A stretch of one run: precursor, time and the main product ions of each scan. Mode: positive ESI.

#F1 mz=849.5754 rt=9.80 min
peaks <- data.frame(mz = c(849.577, 847.591, 846.578, 847.091, 845.594, 157.124, 847.667, 99.079, 805.536, 679.531),
  intensity = c(100, 25, 17, 17, 16, 15, 12, 12, 8, 8))

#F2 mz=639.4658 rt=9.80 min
peaks <- data.frame(mz = c(117.091, 467.312, 447.295, 186.126, 215.146, 409.263, 247.832, 496.336, 380.245, 81.033),
  intensity = c(100, 96, 95, 91, 88, 86, 79, 76, 76, 66))

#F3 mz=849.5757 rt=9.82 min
peaks <- data.frame(mz = c(849.574, 847.101, 847.596, 679.529, 846.603, 845.583, 157.121, 680.524, 827.586, 101.072),
  intensity = c(100, 33, 30, 18, 12, 11, 10, 9, 8, 8))

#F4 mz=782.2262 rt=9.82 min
peaks <- data.frame(mz = c(782.225, 87.044, 505.338, 438.289, 779.617, 117.090, 157.122, 467.310, 409.271, 389.262),
  intensity = c(100, 57, 47, 35, 32, 31, 27, 27, 25, 25))

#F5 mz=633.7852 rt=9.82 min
peaks <- data.frame(mz = c(319.186, 631.486, 108.086, 175.132, 631.409, 117.091, 99.083, 215.143, 631.565, 233.172),
  intensity = c(100, 61, 32, 31, 26, 24, 19, 17, 16, 15))

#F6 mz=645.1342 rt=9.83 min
peaks <- data.frame(mz = c(267.175, 117.091, 389.249, 409.268, 621.415, 175.133, 447.294, 305.869, 563.376, 81.031),
  intensity = c(100, 75, 72, 71, 71, 71, 69, 69, 68, 61))

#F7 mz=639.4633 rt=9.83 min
peaks <- data.frame(mz = c(447.291, 247.826, 233.174, 438.290, 467.310, 117.088, 215.147, 380.752, 389.253, 273.188),
  intensity = c(100, 99, 79, 78, 78, 71, 67, 59, 58, 56))

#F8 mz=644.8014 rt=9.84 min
peaks <- data.frame(mz = c(247.831, 117.089, 215.144, 305.873, 389.250, 505.332, 409.265, 248.165, 467.307, 244.166),
  intensity = c(100, 88, 88, 82, 81, 80, 78, 76, 71, 70))

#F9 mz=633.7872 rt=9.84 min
peaks <- data.frame(mz = c(631.492, 319.185, 108.084, 117.092, 99.078, 631.415, 215.148, 233.171, 631.394, 206.142),
  intensity = c(100, 85, 56, 48, 41, 36, 36, 34, 33, 33))

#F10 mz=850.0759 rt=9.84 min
peaks <- data.frame(mz = c(850.074, 847.101, 847.598, 679.523, 846.079, 808.002, 157.119, 847.220, 848.090, 429.287),
  intensity = c(100, 26, 18, 14, 10, 9, 9, 8, 8, 7))

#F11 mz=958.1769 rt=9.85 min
peaks <- data.frame(mz = c(958.186, 737.502, 956.210, 87.044, 853.590, 563.375, 795.542, 679.463, 175.132, 955.700),
  intensity = c(100, 12, 11, 11, 11, 10, 10, 9, 9, 9))

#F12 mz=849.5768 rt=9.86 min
peaks <- data.frame(mz = c(849.571, 847.612, 87.043, 845.585, 847.088, 678.506, 846.578, 99.079, 679.522, 397.269),
  intensity = c(100, 35, 27, 25, 23, 19, 17, 16, 14, 13))

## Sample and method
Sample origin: Homo sapiens
Instrument: maXis
Sample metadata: material: feces
Data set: Danone fermentation study
